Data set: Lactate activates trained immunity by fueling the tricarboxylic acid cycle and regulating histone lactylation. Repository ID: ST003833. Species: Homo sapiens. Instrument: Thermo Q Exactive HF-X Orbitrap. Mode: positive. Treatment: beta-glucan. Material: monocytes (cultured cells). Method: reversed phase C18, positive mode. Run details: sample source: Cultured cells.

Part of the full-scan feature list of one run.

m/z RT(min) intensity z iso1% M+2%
994.622 6.46 1.4e4 3 218 -
701.390 6.46 1.3e4 1 30 -
663.018 6.46 8.9e3 - - -
760.460 6.46 8.7e3 2 77 -
830.457 6.46 8.6e3 - - -
747.801 6.46 7.9e3 - - -
845.765 6.46 6.9e3 - - -
1038.568 6.46 6.5e3 3 96 -
826.424 6.46 6.4e3 - - -
852.212 6.46 6.4e3 2 107 -
809.588 6.46 6.2e3 - - -
812.609 6.46 6.1e3 - - -
961.984 6.47 5.3e4 2 118 -
746.385 6.47 3.7e4 - - -
837.371 6.47 3.3e4 1 51 -
994.733 6.47 2.3e4 3 102 -
814.511 6.47 2.0e4 1 23 -
732.688 6.47 9.8e3 3 82 -
952.794 6.47 8.3e3 3 156 -
710.309 6.47 6.1e3 - - -
994.843 6.47 2.0e4 - - -
920.456 6.47 1.9e4 - - -
682.171 6.47 1.2e4 - - -
648.986 6.47 8.1e3 3 178 -
757.304 6.47 7.8e3 - - -
733.139 6.47 7.7e3 - - -
656.668 6.47 7.5e3 - - -
814.693 6.47 7.3e3 - - -
812.487 6.47 6.9e3 - - -
766.536 6.47 6.2e3 - - -
910.465 6.48 1.2e4 3 167 -
920.791 6.48 1.2e4 - - -
701.892 6.48 6.8e3 2 58 -
896.433 6.49 9.0e3 2 116 -
837.872 6.49 2.9e4 2 59 -
746.134 6.49 1.3e4 - - -
656.334 6.49 9.7e3 - - -
679.103 6.49 9.6e3 - - -
689.125 6.49 8.2e3 - - -
678.853 6.50 1.3e4 2 67 -
732.638 6.50 1.3e4 - - -
702.326 6.50 1.2e4 1 32 -
982.496 6.50 1.1e4 - - -
826.242 6.50 8.6e3 - - -
705.138 6.50 8.2e3 - - -
662.331 6.50 6.3e3 - - -
800.754 6.51 2.3e4 3 167 -
976.517 6.51 9.2e3 - - -
1005.827 6.51 8.5e3 - - -
994.525 6.51 7.9e3 - - -
816.236 6.51 6.9e3 - - -
1017.833 6.51 6.2e3 - - -
732.888 6.51 1.2e4 1 39 -
920.122 6.51 8.5e3 - - -
732.387 6.51 7.2e3 - - -
982.830 6.52 9.2e3 - - -
678.602 6.52 8.9e3 - - -
982.163 6.52 7.4e3 - - -
931.953 6.52 6.3e3 1 77 -
705.222 6.52 6.7e3 - - -
908.465 6.53 7.3e3 - - -
746.885 6.53 7.0e3 - - -
684.673 6.54 7.1e3 - - -
942.212 6.54 7.9e3 2 74 -
749.073 6.54 6.9e3 - - -
1009.296 6.54 6.8e3 - - -
758.901 6.56 9.3e3 1 61 -
770.381 6.56 8.7e3 3 108 -
769.058 6.56 6.2e3 - - -
790.052 6.56 6.2e3 - - -
1037.693 6.57 9.2e3 - - -
705.056 6.57 7.6e3 - - -
804.599 6.57 6.9e3 - - -
946.488 6.58 1.3e4 1 50 22
953.014 6.58 1.1e4 2 100 -
753.486 6.58 1.1e4 1 35 -
825.968 6.58 8.6e3 - - -
908.765 6.58 8.4e3 - - -
1005.659 6.58 7.3e3 - - -
941.961 6.58 7.0e3 2 87 -
745.704 6.58 1.1e5 3 121 -
852.163 6.58 7.4e3 - - -
751.381 6.58 7.4e3 - - -
853.025 6.58 6.6e3 - - -
673.360 6.58 6.6e3 - - -
774.711 6.58 6.3e3 - - -
759.151 6.59 1.4e4 2 59 -
1017.666 6.59 7.1e3 - - -
896.062 6.59 6.2e3 1 58 -
741.737 6.60 1.9e4 3 97 -
695.882 6.60 1.3e4 2 65 -
908.264 6.60 7.1e3 - - -
1009.035 6.60 6.7e3 2 89 -
895.159 6.60 1.4e4 - - -
847.746 6.60 1.2e4 - - -
682.347 6.60 9.0e3 2 90 -
835.759 6.60 6.4e3 - - -
804.198 6.60 6.4e3 - - -
934.795 6.60 6.2e3 - - -
751.046 6.60 6.2e3 - - -
800.057 6.61 1.6e4 3 122 -
882.529 6.61 1.1e4 1 48 -
866.451 6.61 8.6e3 2 101 -
804.398 6.61 8.6e3 - - -
795.534 6.61 8.6e3 - - -
736.706 6.62 1.7e4 - - -
727.664 6.62 7.6e3 - - -
781.759 6.62 7.5e3 - - -
737.040 6.62 8.6e3 - - -
826.059 6.62 7.5e3 - - -
689.124 6.62 7.4e3 - - -
640.112 6.63 8.4e3 2 100 -
779.400 6.63 7.2e3 - - -
872.746 6.63 6.5e3 - - -
869.106 6.63 6.4e3 1 75 -
763.913 6.64 2.4e4 1 40 -
736.372 6.64 1.3e4 - - -
853.146 6.64 9.2e3 - - -
769.058 6.64 8.9e3 - - -
847.411 6.64 8.8e3 - - -
782.093 6.64 7.5e3 3 99 -
640.363 6.64 1.2e4 - - -
689.200 6.64 6.8e3 - - -
865.084 6.65 3.3e4 3 138 -
764.415 6.66 2.2e4 - - -
943.691 6.66 1.9e4 2 71 -
869.441 6.66 8.1e3 - - -
853.480 6.66 7.8e3 - - -
820.943 6.66 6.4e3 - - -
1002.121 6.66 2.5e4 3 168 -
943.941 6.66 1.7e4 2 57 -
859.671 6.66 1.3e4 2 56 -
678.323 6.66 1.1e4 - - -
848.080 6.66 1.0e4 - - -
943.440 6.66 8.1e3 - - -
766.536 6.66 6.1e3 - - -
859.421 6.67 1.1e4 2 83 -
721.173 6.67 8.7e3 1 43 -
663.130 6.67 7.5e3 - - -
830.355 6.67 6.1e3 - - -
672.364 6.68 1.7e4 2 73 -
677.820 6.68 1.1e4 1 31 -
994.509 6.68 8.0e3 - - -
1003.792 6.68 7.0e3 - - -
820.442 6.69 2.6e4 - - -
820.191 6.70 4.5e4 - - -
727.369 6.70 3.1e4 1 45 -
746.387 6.70 2.6e4 - - -
656.154 6.70 1.0e4 - - -
737.031 6.70 9.9e3 3 124 -
807.858 6.70 9.0e3 2 104 -
655.953 6.70 8.2e3 - - -
825.970 6.70 6.6e3 - - -
749.350 6.70 6.2e3 - - -
994.023 6.70 6.1e3 - - -
759.065 6.70 1.4e4 3 172 -
656.555 6.70 7.8e3 - - -
819.940 6.71 4.1e4 - - -
801.729 6.71 2.0e4 3 143 -
923.107 6.72 6.6e3 - - -
819.690 6.72 2.6e4 1 57 -
742.706 6.72 8.7e3 - - -
717.374 6.72 6.1e3 - - -
717.124 6.73 7.6e3 - - -
741.703 6.74 2.3e4 3 151 -
993.720 6.74 2.0e4 2 93 -
676.310 6.74 8.1e3 - - -
962.464 6.74 7.2e3 2 58 -
931.894 6.74 6.9e3 - - -
908.364 6.74 6.8e3 - - -
994.472 6.74 1.1e4 - - -
923.442 6.74 6.2e3 - - -
993.469 6.75 1.0e4 - - -
737.040 6.75 8.2e3 - - -
716.874 6.75 7.9e3 - - -
745.895 6.75 6.6e3 - - -
779.736 6.75 6.2e3 - - -
993.971 6.75 2.4e4 - - -
1018.983 6.75 2.0e4 2 87 -
1019.234 6.75 1.8e4 2 68 -
1018.732 6.75 7.4e3 - - -
776.578 6.75 6.9e3 - - -
716.623 6.75 6.4e3 - - -
656.354 6.76 9.7e3 - - -
780.073 6.77 8.2e3 - - -
770.382 6.78 2.0e4 3 151 -
949.829 6.78 1.2e4 - - -
882.431 6.79 6.5e3 2 116 -
664.089 6.79 6.3e3 - - -
753.895 6.79 1.7e4 2 68 -
781.716 6.79 1.4e4 3 104 -
651.665 6.79 8.0e3 - - -
776.745 6.79 7.7e3 - - -
814.693 6.79 6.3e3 - - -
949.160 6.80 1.3e4 3 130 -
845.864 6.80 7.6e3 - - -
891.474 6.81 7.3e3 - - -
769.059 6.81 7.0e3 - - -
689.100 6.81 7.0e3 2 58 -
688.848 6.81 6.6e3 - - -
